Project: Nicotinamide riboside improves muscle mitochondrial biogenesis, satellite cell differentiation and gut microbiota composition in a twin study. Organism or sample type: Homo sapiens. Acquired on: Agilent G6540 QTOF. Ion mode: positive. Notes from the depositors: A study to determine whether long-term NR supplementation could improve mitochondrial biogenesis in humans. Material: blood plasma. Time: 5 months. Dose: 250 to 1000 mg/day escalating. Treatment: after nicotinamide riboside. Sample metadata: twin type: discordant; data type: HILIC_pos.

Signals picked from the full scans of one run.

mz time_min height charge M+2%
237.232 7.24 6.4e2 - -
226.159 7.24 6.4e2 - -
358.092 7.24 4.5e2 - -
628.497 7.24 3.9e2 - -
199.132 7.28 5.1e2 - -
223.119 7.28 4.3e2 - -
84.081 7.29 2.1e3 - -
129.102 7.29 1.9e3 - -
493.122 7.29 6.9e2 - -
492.115 7.29 5.2e2 - -
312.360 7.29 5.0e2 - -
347.137 7.30 1.6e3 - -
225.131 7.30 6.1e2 - -
515.105 7.30 5.7e2 - -
540.446 7.31 7.4e2 1 -
658.507 7.31 5.5e2 - -
139.050 7.31 5.3e2 - -
378.324 7.31 4.8e2 - -
150.128 7.31 4.0e2 - -
272.232 7.32 4.6e2 - -
584.474 7.33 6.7e2 - -
428.383 7.33 4.1e2 - -
70.065 7.34 1.6e3 - -
255.157 7.34 6.7e2 - -
272.235 7.34 5.6e2 - -
336.316 7.34 4.7e2 - -
679.510 7.34 4.1e2 - -
377.325 7.34 4.1e2 - -
226.177 7.35 5.2e2 - -
145.985 7.35 4.9e2 - -
479.103 7.35 4.2e2 - -
435.321 7.36 9.8e2 - -
226.159 7.36 5.2e2 - -
141.959 7.37 1.1e3 - -
350.329 7.37 7.8e2 - -
239.149 7.37 5.8e2 - -
137.070 7.37 4.1e2 - -
125.986 7.39 8.7e2 - -
165.114 7.39 4.7e2 - -
311.313 7.39 4.0e2 - -
